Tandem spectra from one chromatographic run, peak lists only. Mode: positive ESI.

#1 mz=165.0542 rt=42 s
91.053=6
92.052=4
96.082=4
103.054=67
105.062=5
118.068=9
119.073=6
120.080=100
121.028=10
121.055=5
121.082=10
122.025=5
126.102=6
130.064=11
131.070=8
135.068=4
142.064=5
145.079=5

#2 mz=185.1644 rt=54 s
91.056=8
108.068=9
115.054=75
116.050=12
117.058=34
118.065=100
127.055=8
128.052=8
128.107=26
142.065=46
143.073=100
144.079=37
145.067=13
145.134=15
146.060=38
155.058=8
165.102=10
166.087=8

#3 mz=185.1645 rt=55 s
91.054=16
93.043=5
97.968=11
115.054=63
117.056=31
118.065=90
122.085=7
123.097=8
141.057=9
142.064=44
143.073=100
144.081=11
145.130=9
146.059=56
170.059=20
170.151=8
173.974=6
177.106=6

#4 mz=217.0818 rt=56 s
103.056=22
107.054=17
108.079=26
110.062=24
116.959=18
118.063=21
120.080=37
130.063=30
136.076=100
138.095=25
141.948=19
150.092=30
152.107=28
158.087=21
172.042=18
175.135=17
185.078=23
206.099=24

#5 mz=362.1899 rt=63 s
102.054=20
120.081=19
126.057=19
129.103=19
132.100=45
140.070=56
144.083=22
146.059=17
158.082=20
159.086=21
170.058=34
185.090=30
187.109=24
188.069=100
197.128=25
200.127=43
203.101=35
212.098=22

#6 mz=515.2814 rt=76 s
136.077=13
138.091=13
157.098=28
185.091=15
186.089=12
187.070=11
187.107=100
188.108=12
193.103=11
215.140=11
217.115=23
231.099=27
232.099=11
239.104=12
240.133=46
258.144=26
329.184=10
345.144=11

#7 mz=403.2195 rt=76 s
120.082=25
129.101=41
136.075=30
143.087=22
159.077=31
171.113=21
173.090=33
173.127=22
187.070=38
187.107=100
187.142=30
188.070=32
197.126=23
201.120=26
202.082=21
234.111=21
314.133=21
317.125=23

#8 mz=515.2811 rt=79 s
129.105=17
157.096=15
166.089=13
187.072=13
187.107=100
187.148=19
188.066=13
201.121=25
203.105=13
214.080=13
215.141=16
226.153=17
231.098=13
240.133=43
241.140=13
258.144=27
285.158=12
329.181=25

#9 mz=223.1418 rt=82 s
91.055=12
97.968=22
105.071=21
107.077=13
117.066=24
130.063=11
132.965=12
134.096=100
136.076=17
138.102=12
145.058=12
157.030=12
157.060=13
158.056=12
160.987=14
161.110=12
170.994=20
217.084=12

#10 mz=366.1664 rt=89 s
110.070=37
114.055=53
120.079=64
129.102=33
136.075=100
142.049=48
144.081=38
146.096=22
156.075=30
168.080=25
171.076=25
172.116=28
179.114=22
182.127=28
200.102=25
201.086=36
230.079=33
258.111=31

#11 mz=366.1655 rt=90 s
102.057=15
114.054=29
120.080=34
136.075=100
142.049=53
156.079=20
159.112=20
166.094=13
170.061=15
171.079=20
178.089=13
205.103=14
207.113=16
217.136=23
223.105=16
230.080=24
231.119=18
249.124=21

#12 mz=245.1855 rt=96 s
127.053=8
128.061=23
129.068=31
129.099=25
130.065=13
131.073=12
132.079=8
144.082=15
146.057=9
156.080=100
157.084=20
168.082=8
170.058=10
174.090=11
183.064=9
184.077=10
188.071=10
230.081=9

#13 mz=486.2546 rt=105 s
143.117=54
171.114=25
172.112=23
187.106=100
188.109=18
199.176=21
213.122=17
217.088=16
223.150=21
229.151=17
243.146=18
245.115=69
298.139=21
300.151=21
313.126=18
325.139=17
351.137=21
469.129=17

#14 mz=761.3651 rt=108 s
187.145=26
201.120=14
213.085=20
215.137=34
216.145=24
217.081=19
221.111=18
314.132=36
327.128=13
329.185=13
415.180=22
428.175=16
433.192=100
434.199=18
512.191=16
547.234=28
548.236=17
761.374=17

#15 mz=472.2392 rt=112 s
110.072=12
120.081=13
146.060=9
159.077=9
183.107=10
184.149=9
187.108=16
198.076=9
201.125=10
224.096=11
229.111=9
229.153=100
231.097=10
242.153=9
244.092=18
259.091=10
263.061=8
446.901=9

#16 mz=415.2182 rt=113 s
110.071=13
124.077=11
129.103=11
136.072=10
141.065=15
143.116=11
159.077=14
162.055=44
185.164=11
195.116=10
208.062=14
211.101=10
223.106=12
228.128=13
229.154=100
230.040=12
230.152=11
237.122=10

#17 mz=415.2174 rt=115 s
102.056=20
110.070=14
112.090=12
129.103=19
136.074=15
141.064=16
144.080=16
159.074=33
162.055=53
187.075=12
189.121=15
190.048=18
207.111=15
215.124=12
227.103=12
229.154=100
230.048=13
230.159=17

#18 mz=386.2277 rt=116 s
99.974=13
110.070=77
129.101=13
136.076=21
142.121=14
156.078=25
158.087=13
162.087=17
168.086=13
185.088=14
197.129=15
206.988=13
217.099=13
217.116=13
265.163=15
340.222=78
341.224=16
386.227=100

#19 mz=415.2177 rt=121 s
49.972=14
102.054=23
136.074=14
141.066=32
141.100=15
159.075=30
162.056=61
181.094=14
183.109=14
186.125=15
187.104=16
199.104=15
207.110=18
208.059=32
211.146=14
229.153=100
230.042=19
230.155=29

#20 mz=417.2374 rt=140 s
110.073=27
120.080=46
136.075=47
143.120=32
144.083=38
159.091=100
171.112=42
173.130=58
185.163=33
187.105=29
188.072=27
201.124=52
210.091=38
215.138=83
216.146=42
221.127=30
225.126=31
229.120=42

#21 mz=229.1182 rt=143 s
115.052=11
116.069=8
117.056=9
130.064=35
132.082=17
143.072=51
144.080=31
146.060=10
154.063=17
155.068=9
156.079=9
157.090=17
158.027=16
158.096=100
159.092=12
167.071=14
168.081=34
212.037=47

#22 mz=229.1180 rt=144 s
105.070=8
115.053=16
118.064=13
130.065=20
132.081=16
140.083=8
142.067=13
143.073=57
144.079=18
146.059=14
154.066=17
156.080=15
158.095=100
159.090=19
167.071=17
168.081=43
172.073=11
212.039=45

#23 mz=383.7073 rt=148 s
110.071=79
120.081=100
129.102=57
136.076=57
144.081=21
147.111=26
162.089=37
171.076=24
173.128=47
178.134=31
186.120=29
188.100=23
207.113=81
215.135=25
216.096=45
218.147=28
223.155=41
234.125=25

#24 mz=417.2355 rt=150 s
116.072=62
120.081=55
127.088=38
129.066=50
129.103=59
130.050=42
136.077=88
144.077=38
158.091=55
159.091=89
169.096=57
170.060=46
171.111=48
187.104=100
188.072=40
201.121=42
215.140=71
247.111=71

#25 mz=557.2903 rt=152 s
110.070=32
116.069=28
129.101=63
139.050=25
141.066=31
143.117=33
156.077=22
157.095=41
169.096=24
171.149=24
185.090=49
187.108=100
189.082=23
229.127=23
229.157=30
231.113=23
256.166=23
302.131=45

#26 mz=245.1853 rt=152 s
107.048=14
110.072=27
116.065=16
119.054=13
120.077=17
128.067=13
130.067=21
133.064=13
146.052=15
147.073=14
155.061=13
170.059=29
176.992=13
197.070=100
198.077=29
215.082=50
216.085=33
218.161=14

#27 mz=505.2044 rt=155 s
120.081=44
129.101=28
130.047=25
132.080=28
136.077=28
155.044=27
157.096=22
159.090=100
160.090=28
173.126=24
181.049=22
187.080=52
215.139=25
216.111=59
244.108=55
245.092=57
279.124=23
281.120=23

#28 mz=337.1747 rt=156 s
105.069=13
110.071=22
120.079=19
129.068=11
129.100=9
132.080=10
136.075=11
139.051=9
146.096=100
147.046=11
155.081=11
183.074=9
192.102=76
193.104=13
218.084=9
234.121=37
244.123=9
291.168=16

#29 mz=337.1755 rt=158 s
110.072=10
118.063=11
119.072=21
120.080=47
121.084=9
129.067=11
129.103=17
136.074=17
144.101=9
146.096=100
147.098=13
157.134=10
169.137=11
192.102=63
193.105=18
234.124=24
272.174=12
291.168=16

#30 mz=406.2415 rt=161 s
120.081=56
129.065=36
129.102=34
136.075=27
164.106=67
169.132=25
183.112=37
184.115=25
187.107=52
196.142=94
197.127=67
200.139=28
212.128=33
214.155=28
230.138=73
239.147=34
323.196=100
343.207=31

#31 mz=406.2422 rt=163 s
110.073=30
120.081=96
129.066=24
129.101=41
136.075=40
155.120=33
164.105=81
187.105=41
196.142=34
197.128=25
200.139=37
212.128=34
230.139=100
233.164=32
323.195=75
324.201=25
353.202=30
371.215=31

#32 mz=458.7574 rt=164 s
116.069=46
120.082=48
129.102=69
131.080=49
136.075=100
143.118=45
145.133=78
147.113=48
168.075=59
187.106=69
197.128=58
215.137=60
215.175=70
230.077=57
248.159=87
298.168=51
373.175=49
444.280=51

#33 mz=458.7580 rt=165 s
128.106=25
129.102=55
130.085=45
136.075=32
145.133=30
147.113=25
168.076=44
169.061=27
169.131=30
187.108=71
197.127=35
201.122=54
215.138=46
215.174=66
248.159=100
280.170=27
298.171=33
444.276=46

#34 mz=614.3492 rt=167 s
129.104=50
169.135=41
171.114=79
187.105=60
199.107=88
201.123=59
208.069=48
209.094=39
228.138=40
229.156=59
298.175=59
299.171=99
315.202=37
317.178=56
325.189=59
426.235=100
497.273=63
614.354=95

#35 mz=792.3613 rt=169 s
126.055=59
127.059=29
132.082=22
159.091=100
170.060=44
175.119=36
201.100=25
201.125=22
204.085=75
217.081=26
246.156=45
256.111=32
347.208=33
372.154=22
589.238=21
609.274=22
719.333=31
764.381=21

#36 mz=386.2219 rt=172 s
110.070=14
120.081=14
129.101=100
130.084=19
136.076=28
139.083=17
141.024=23
141.067=16
142.095=13
175.119=14
186.126=25
187.108=20
195.113=14
197.126=14
198.132=14
199.106=15
201.124=22
223.144=17

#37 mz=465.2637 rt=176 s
110.071=71
120.082=46
129.103=78
136.076=31
156.078=54
159.091=69
168.076=56
173.128=38
175.119=27
185.128=26
187.108=100
188.069=32
196.071=68
200.141=28
201.121=34
202.081=28
230.150=26
247.108=29

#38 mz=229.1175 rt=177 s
130.068=15
143.073=38
144.079=14
146.061=22
156.075=21
157.093=14
158.097=54
167.072=13
168.078=13
169.089=15
182.069=13
183.090=100
185.032=14
185.092=14
188.068=14
202.015=17
206.078=15
220.028=14

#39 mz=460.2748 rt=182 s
102.055=19
120.081=19
129.102=43
130.050=27
136.075=19
147.076=67
157.133=21
171.079=20
173.128=92
181.100=16
183.111=21
187.107=20
197.126=30
201.122=100
203.100=24
215.139=23
231.094=18
260.159=30

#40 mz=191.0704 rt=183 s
101.040=5
107.049=26
117.068=4
118.066=7
128.049=83
129.053=10
132.045=23
133.100=4
146.059=100
147.064=11
149.058=5
159.035=7

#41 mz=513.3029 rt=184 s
129.101=17
136.075=37
147.076=31
157.093=13
157.134=13
173.092=22
173.128=15
185.128=22
197.126=13
199.107=14
201.123=20
213.127=19
215.138=100
217.142=15
229.152=25
239.149=18
244.131=50
299.168=15

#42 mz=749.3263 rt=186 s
136.076=53
157.061=29
165.054=44
175.071=36
182.081=100
187.109=26
203.067=48
251.100=16
262.068=16
297.106=50
371.240=20
384.141=42
486.266=40
499.219=17
508.224=29
526.742=17
615.306=21
729.359=22

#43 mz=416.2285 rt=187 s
110.071=100
120.080=20
129.103=42
136.077=26
143.116=22
159.113=17
175.120=18
178.132=18
187.147=26
197.126=20
201.122=21
215.138=36
223.154=67
229.154=23
240.134=19
251.152=28
342.145=18
363.132=18

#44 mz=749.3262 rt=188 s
136.075=61
165.055=36
175.072=22
182.081=89
183.083=23
187.107=26
203.065=100
215.134=18
242.197=23
251.100=28
297.106=59
371.239=23
384.138=41
486.267=26
508.229=44
508.726=24
584.277=25
729.354=25

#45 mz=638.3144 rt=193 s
120.081=27
129.102=30
136.073=47
159.112=23
182.073=21
207.112=97
214.120=36
216.097=73
235.107=100
236.108=35
237.128=21
315.168=31
336.157=35
432.183=31
450.198=29
521.273=24
532.236=22
549.267=48

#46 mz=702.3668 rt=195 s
143.117=23
157.097=18
167.081=14
171.112=17
185.092=39
189.086=17
215.138=27
233.149=22
268.129=31
282.107=18
286.139=38
300.118=19
383.157=18
383.190=17
417.234=100
418.236=19
532.262=26
702.368=22

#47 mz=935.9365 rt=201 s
126.054=90
138.055=40
159.091=80
159.111=57
175.119=34
187.108=54
204.086=96
246.151=44
260.139=40
270.145=37
288.152=100
347.203=85
446.245=41
456.220=37
561.262=34
719.319=36
863.899=44
916.473=33

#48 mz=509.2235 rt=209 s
120.044=81
120.080=100
129.103=43
136.075=68
166.085=49
173.127=40
181.061=38
187.106=55
199.071=54
201.120=42
215.138=32
217.082=48
223.107=36
226.153=33
227.067=55
230.138=50
245.076=90
265.151=34

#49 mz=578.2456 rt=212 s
102.055=5
136.075=8
155.081=6
166.086=5
173.091=19
185.092=16
201.087=14
213.088=11
215.136=5
227.064=7
245.078=9
263.138=100
264.142=16
301.117=5
316.115=7
343.130=5
370.121=5
378.165=21

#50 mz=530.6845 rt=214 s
110.071=45
129.103=16
130.064=24
132.081=25
136.076=45
143.117=15
156.011=16
156.076=72
157.060=13
159.091=100
160.093=13
170.060=16
203.069=13
215.138=13
249.099=13
267.106=28
279.134=26
285.117=20

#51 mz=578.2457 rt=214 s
129.102=17
136.075=13
156.011=16
173.092=16
173.129=10
185.092=19
201.088=19
201.122=13
213.087=19
215.138=15
229.120=12
229.157=11
245.079=13
263.139=100
316.107=10
351.132=15
378.165=17
379.165=10

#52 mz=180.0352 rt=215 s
106.065=25
107.073=30
108.080=4
137.017=55
152.069=5
165.012=100
166.014=14
167.009=5
180.034=33

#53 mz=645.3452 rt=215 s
129.104=13
136.075=13
171.113=29
173.127=26
181.097=27
199.108=41
201.122=35
203.103=14
213.086=14
229.119=38
231.097=35
247.129=16
310.138=30
328.151=32
348.175=20
427.222=20
445.229=100
446.232=22

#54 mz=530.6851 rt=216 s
110.071=23
136.075=100
137.078=16
143.117=16
156.011=22
156.076=36
159.091=39
171.111=21
187.106=20
187.143=17
189.119=22
201.125=23
203.065=16
215.138=32
229.154=47
245.114=32
267.109=23
279.134=16

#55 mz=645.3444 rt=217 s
120.081=17
169.099=23
171.114=41
173.127=17
181.098=28
187.105=23
199.107=42
201.123=22
215.140=28
229.117=41
229.156=18
231.097=27
268.162=18
310.138=17
328.148=22
445.230=100
446.232=22
559.289=23

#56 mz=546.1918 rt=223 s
126.093=4
129.103=4
136.076=7
201.123=9
215.139=5
229.156=8
385.087=15
403.097=100
404.099=23
405.094=7

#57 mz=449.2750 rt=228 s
120.080=22
129.103=9
136.077=10
159.090=9
168.102=21
180.101=9
187.144=15
215.138=18
261.159=25
274.118=8
279.170=20
290.102=11
308.114=7
324.191=25
386.243=47
387.244=14
433.195=10
449.276=100

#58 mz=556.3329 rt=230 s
110.071=6
116.070=6
120.080=5
129.102=6
136.076=7
185.092=7
197.130=8
201.087=7
201.124=5
215.139=100
216.141=12
229.155=10
243.132=12
244.133=5
263.139=5
314.206=5
330.161=5
403.094=5

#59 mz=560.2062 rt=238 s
120.081=7
126.091=7
129.102=6
136.075=8
201.123=4
215.139=7
217.117=23
219.149=11
229.155=8
247.143=8
266.139=5
385.085=14
403.096=100
404.098=28
405.092=7
406.097=5

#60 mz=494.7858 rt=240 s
120.080=10
129.102=51
136.076=14
171.074=10
173.128=100
174.130=11
195.111=11
201.122=29
215.136=13
217.083=12
226.118=10
229.155=11
242.150=15
244.128=21
327.164=10
379.159=10
458.257=11
492.236=9

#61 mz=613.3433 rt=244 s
120.081=10
121.085=5
129.103=4
136.076=10
152.067=4
185.126=10
187.072=8
201.124=5
215.140=15
229.155=15
243.133=4
244.129=6
286.139=6
292.095=7
430.329=4
592.391=13
593.389=6
613.342=100

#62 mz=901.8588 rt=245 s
187.143=100
188.146=12
195.078=8
201.127=15
213.088=13
215.140=45
215.169=10
216.139=9
228.134=8
229.149=9
256.129=9
301.193=10
329.182=39
560.205=8
737.770=17
738.280=22
794.797=18
795.294=12

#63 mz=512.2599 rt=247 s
110.072=18
120.081=100
129.099=34
136.076=22
158.091=20
173.091=20
173.127=32
175.120=25
181.061=35
187.108=17
199.072=38
201.123=41
217.081=46
227.065=36
229.154=25
245.077=71
316.160=30
333.186=19

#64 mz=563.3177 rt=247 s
120.081=64
129.104=23
164.071=23
173.127=36
177.102=75
185.164=28
187.140=29
205.096=59
215.136=36
229.156=58
233.164=25
246.144=29
318.180=71
319.183=26
385.083=27
403.094=100
404.097=44
405.099=25

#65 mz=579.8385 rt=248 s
110.071=20
116.071=26
120.080=38
129.102=45
130.067=22
130.085=18
132.080=18
136.074=33
173.129=100
180.102=22
187.102=28
187.142=24
201.123=35
219.082=23
230.111=17
235.111=20
263.142=19
301.154=20

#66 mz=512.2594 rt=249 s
110.070=38
120.081=100
128.074=40
129.101=59
136.075=62
141.102=46
143.117=63
155.083=38
159.092=35
171.112=38
173.129=43
179.118=35
187.147=38
201.124=48
213.122=35
227.065=47
229.154=49
299.145=43

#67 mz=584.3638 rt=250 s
116.073=8
129.103=8
136.075=11
157.133=17
181.094=10
182.079=9
185.127=17
186.123=20
199.180=28
209.090=11
214.120=11
215.140=9
227.175=33
229.154=100
230.158=17
245.113=27
299.171=18
358.197=8

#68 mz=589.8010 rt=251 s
120.080=67
136.076=38
159.090=31
164.070=44
180.101=46
182.081=63
185.126=43
186.125=36
200.140=25
201.121=86
207.111=29
215.137=42
229.153=51
243.128=34
263.139=100
264.140=31
265.147=32
347.160=31

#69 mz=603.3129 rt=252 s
130.063=40
136.075=55
159.091=94
164.070=60
171.112=44
180.102=38
182.080=68
186.128=36
187.087=43
201.124=96
215.138=42
229.119=35
229.154=54
241.133=49
258.159=100
279.169=68
384.155=46
401.181=65

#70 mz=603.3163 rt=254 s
120.080=75
129.103=39
130.064=40
136.073=58
159.090=92
164.070=54
183.112=42
201.122=99
215.140=91
229.119=79
229.153=100
230.152=38
241.131=39
242.150=38
243.135=41
258.161=80
330.201=59
384.151=39

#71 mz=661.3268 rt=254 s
120.080=8
129.103=10
136.075=10
155.082=8
159.088=8
164.070=10
180.103=10
182.081=17
187.106=8
201.124=12
215.140=13
230.154=9
243.137=8
272.166=8
279.133=100
280.137=18
658.371=7
659.362=8

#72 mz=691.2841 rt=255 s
129.103=24
130.065=39
136.073=34
159.091=100
170.058=32
182.083=32
187.076=25
201.124=26
227.081=36
228.133=26
229.117=31
229.154=26
244.105=60
356.121=28
373.141=40
384.156=25
402.174=31
691.287=29

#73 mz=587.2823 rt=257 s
120.081=20
129.101=20
136.077=17
159.091=22
170.060=21
181.099=15
197.130=15
199.180=28
201.122=20
209.092=30
215.139=23
225.124=14
227.176=29
229.118=15
229.154=100
230.156=30
270.108=21
401.203=18

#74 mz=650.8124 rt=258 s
110.072=27
120.080=30
129.102=25
136.076=26
156.077=100
157.061=33
174.086=32
202.082=98
217.133=39
229.155=29
245.079=23
245.126=49
269.161=34
271.103=68
289.116=26
315.128=29
340.196=46
358.210=42

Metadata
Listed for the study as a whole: Homo sapiens, Rattus norvegicus
Acquired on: maXis
Preparation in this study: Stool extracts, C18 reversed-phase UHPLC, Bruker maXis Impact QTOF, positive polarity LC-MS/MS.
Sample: method: C18 RP-UHPLC, positive mode, Bruker maXis Impact; material: stool
Title: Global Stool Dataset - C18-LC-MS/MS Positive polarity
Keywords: Stool
